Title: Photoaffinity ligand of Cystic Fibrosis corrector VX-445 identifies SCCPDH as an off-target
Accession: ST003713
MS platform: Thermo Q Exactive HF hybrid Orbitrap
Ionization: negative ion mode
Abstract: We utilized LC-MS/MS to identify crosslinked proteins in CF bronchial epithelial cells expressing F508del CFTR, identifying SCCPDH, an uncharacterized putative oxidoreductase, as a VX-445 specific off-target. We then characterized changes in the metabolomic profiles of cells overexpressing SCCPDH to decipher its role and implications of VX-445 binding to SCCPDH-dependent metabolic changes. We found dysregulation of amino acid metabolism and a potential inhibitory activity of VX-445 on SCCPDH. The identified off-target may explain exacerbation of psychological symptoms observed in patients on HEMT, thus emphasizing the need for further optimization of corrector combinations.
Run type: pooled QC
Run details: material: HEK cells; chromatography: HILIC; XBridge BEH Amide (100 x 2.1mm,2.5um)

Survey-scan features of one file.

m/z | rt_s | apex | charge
259.979 | 439 | 6.8e4 | -
290.021 | 439 | 5.8e4 | -
291.029 | 439 | 5.5e4 | -
116.928 | 439 | 4.7e4 | -
285.001 | 439 | 4.5e4 | -
304.985 | 439 | 4.3e4 | -
334.998 | 439 | 3.9e4 | -
136.964 | 439 | 3.4e4 | -
127.000 | 439 | 2.7e4 | -
96.970 | 440 | 1.7e5 | -
304.079 | 440 | 1.0e5 | 1
400.131 | 440 | 6.9e4 | -
291.007 | 440 | 6.0e4 | -
207.947 | 440 | 4.9e4 | -
118.057 | 440 | 3.2e4 | -
551.127 | 440 | 3.1e4 | -
147.029 | 440 | 3.0e4 | -
173.093 | 441 | 2.1e5 | 1
327.079 | 441 | 1.1e5 | 1
241.010 | 441 | 4.9e4 | -
355.020 | 441 | 4.6e4 | -
273.017 | 441 | 4.3e4 | -
389.006 | 441 | 3.1e4 | -
118.026 | 441 | 3.0e4 | -
177.033 | 441 | 4.3e4 | -
209.004 | 441 | 3.8e4 | -
146.987 | 441 | 3.3e4 | -
299.016 | 441 | 3.3e4 | -
217.013 | 441 | 3.0e4 | -
182.057 | 441 | 2.9e4 | -
903.466 | 442 | 7.7e4 | 2
437.023 | 442 | 3.0e4 | -
153.000 | 442 | 2.7e4 | -
333.018 | 442 | 2.7e4 | -
203.103 | 442 | 4.2e4 | -
405.018 | 442 | 4.0e4 | -
130.992 | 442 | 3.6e4 | -
401.005 | 442 | 3.1e4 | -
116.071 | 442 | 3.0e4 | -
239.077 | 443 | 6.9e4 | -
302.073 | 443 | 1.3e5 | 1
144.991 | 443 | 4.6e4 | -
904.469 | 443 | 4.3e4 | -
142.050 | 443 | 4.2e4 | -
149.045 | 443 | 3.3e4 | -
128.996 | 443 | 3.0e4 | -
433.012 | 443 | 2.8e4 | -
259.001 | 444 | 5.1e4 | -
186.038 | 445 | 1.8e5 | -
187.941 | 445 | 1.2e5 | -
216.087 | 445 | 4.3e4 | -
317.007 | 445 | 4.3e4 | -
390.870 | 445 | 4.2e4 | 1
243.098 | 445 | 1.8e5 | 1
115.003 | 445 | 1.1e5 | -
112.040 | 445 | 5.6e4 | -
217.975 | 445 | 3.7e4 | -
202.997 | 446 | 1.0e5 | -
260.958 | 446 | 8.7e4 | -
190.017 | 446 | 5.4e4 | -
235.004 | 446 | 5.3e4 | -
232.931 | 446 | 5.0e4 | -
229.937 | 446 | 3.1e4 | -
191.019 | 447 | 7.8e4 | -
410.032 | 447 | 7.1e4 | -
347.075 | 447 | 3.9e4 | -
138.984 | 448 | 1.8e5 | -
240.051 | 448 | 1.2e5 | 1
110.024 | 448 | 6.5e4 | -
219.955 | 448 | 6.3e4 | -
267.010 | 448 | 4.3e4 | -
220.988 | 448 | 3.1e4 | -
321.050 | 448 | 8.8e4 | 1
188.981 | 448 | 3.6e4 | -
252.994 | 448 | 3.3e4 | -
414.986 | 449 | 2.9e4 | -
374.094 | 449 | 3.9e4 | -
364.026 | 449 | 4.0e4 | -
663.116 | 449 | 4.3e4 | 1
432.014 | 449 | 2.9e4 | -
440.022 | 449 | 3.8e4 | -
357.104 | 449 | 2.8e4 | -
441.969 | 449 | 2.7e4 | -
462.004 | 451 | 3.3e4 | -
194.012 | 451 | 4.5e4 | -
290.088 | 454 | 5.0e4 | -
211.001 | 454 | 4.4e4 | -
229.083 | 456 | 3.8e4 | -
162.838 | 460 | 4.0e4 | -
146.965 | 460 | 5.6e4 | -
160.841 | 460 | 4.1e4 | -
164.956 | 460 | 2.7e4 | -
455.102 | 462 | 3.0e4 | -
377.086 | 462 | 6.1e4 | 1
387.115 | 463 | 1.5e5 | 1
127.051 | 463 | 1.5e5 | -
341.109 | 463 | 4.3e4 | -
96.970 | 463 | 1.9e5 | -
213.049 | 463 | 1.2e5 | 1
404.105 | 463 | 7.6e4 | -
230.039 | 463 | 4.5e4 | -
244.986 | 463 | 2.7e4 | -
487.178 | 464 | 1.3e5 | 1
265.021 | 464 | 6.0e4 | -
203.020 | 464 | 3.3e4 | -
381.100 | 464 | 3.2e4 | -
481.164 | 464 | 3.0e4 | -
313.113 | 464 | 1.8e5 | 1
135.029 | 464 | 1.5e5 | -
291.131 | 464 | 8.0e4 | -
331.995 | 464 | 4.8e4 | -
109.040 | 464 | 4.3e4 | -
164.038 | 464 | 4.0e4 | -
243.039 | 464 | 3.3e4 | -
491.120 | 464 | 3.3e4 | -
336.079 | 465 | 6.2e4 | -
314.097 | 466 | 2.0e5 | -
488.162 | 466 | 1.3e5 | 1
292.115 | 466 | 2.9e4 | -
101.072 | 466 | 2.9e4 | -
231.023 | 466 | 2.7e4 | -
346.034 | 466 | 8.2e4 | -
145.068 | 466 | 4.0e4 | -
201.088 | 466 | 3.5e4 | -
359.045 | 467 | 5.2e4 | -
153.000 | 467 | 3.5e4 | -
307.034 | 467 | 3.1e4 | -
353.026 | 467 | 2.9e4 | -
266.005 | 468 | 1.2e5 | -
115.003 | 468 | 5.4e4 | -
484.117 | 468 | 5.0e4 | -
538.036 | 468 | 4.5e4 | -
235.003 | 468 | 3.9e4 | -
187.941 | 468 | 5.7e4 | -
331.046 | 468 | 5.1e4 | -
185.006 | 468 | 5.0e4 | -
367.003 | 468 | 4.2e4 | -
285.000 | 468 | 3.9e4 | -
331.055 | 468 | 2.8e4 | -
111.008 | 468 | 2.7e4 | -
302.052 | 468 | 1.6e5 | 1
94.995 | 468 | 5.3e4 | -
211.006 | 468 | 3.4e4 | -
371.000 | 468 | 3.0e4 | -
345.000 | 468 | 2.7e4 | -
347.018 | 469 | 2.0e5 | -
168.027 | 469 | 7.9e4 | -
420.199 | 469 | 6.8e4 | 1
214.033 | 469 | 6.1e4 | -
129.019 | 469 | 5.7e4 | -
435.040 | 469 | 4.9e4 | -
134.017 | 469 | 4.7e4 | -
452.171 | 469 | 4.6e4 | -
346.010 | 469 | 3.8e4 | -
431.015 | 469 | 3.8e4 | -
349.019 | 469 | 3.3e4 | -
381.019 | 469 | 2.7e4 | -
293.099 | 469 | 1.6e5 | 1
170.990 | 469 | 1.2e5 | -
286.974 | 469 | 1.2e5 | -
316.044 | 469 | 8.1e4 | -
145.610 | 469 | 5.3e4 | -
146.482 | 469 | 5.1e4 | -
399.009 | 469 | 3.4e4 | -
287.987 | 469 | 3.1e4 | -
147.042 | 470 | 1.3e5 | -
118.050 | 470 | 1.3e5 | -
516.054 | 470 | 4.6e4 | -
252.994 | 470 | 4.0e4 | -
369.000 | 470 | 1.0e5 | -
245.971 | 470 | 5.5e4 | -
267.010 | 470 | 5.1e4 | -
220.988 | 470 | 5.0e4 | -
74.025 | 470 | 4.7e4 | -
390.870 | 470 | 4.1e4 | -
506.098 | 470 | 3.9e4 | -
244.023 | 470 | 7.7e4 | -
338.026 | 470 | 4.9e4 | -
188.981 | 470 | 3.6e4 | -
299.016 | 470 | 3.4e4 | -
334.997 | 470 | 3.3e4 | -
343.995 | 470 | 3.2e4 | -
500.081 | 470 | 2.7e4 | -
171.006 | 471 | 3.5e4 | -
466.977 | 471 | 3.1e4 | -
202.997 | 471 | 6.0e4 | -
94.005 | 471 | 2.7e4 | -
414.078 | 472 | 9.8e4 | 1
317.006 | 472 | 3.9e4 | -
491.093 | 472 | 3.5e4 | -
436.060 | 473 | 2.8e4 | -
231.023 | 473 | 3.4e4 | -
243.027 | 474 | 3.0e4 | -
963.486 | 475 | 3.2e4 | 1
236.015 | 475 | 2.7e4 | -
91.030 | 475 | 2.8e4 | -
403.149 | 476 | 6.6e4 | -
963.988 | 476 | 3.7e4 | 1
132.867 | 476 | 1.8e5 | -
102.056 | 478 | 1.4e5 | -
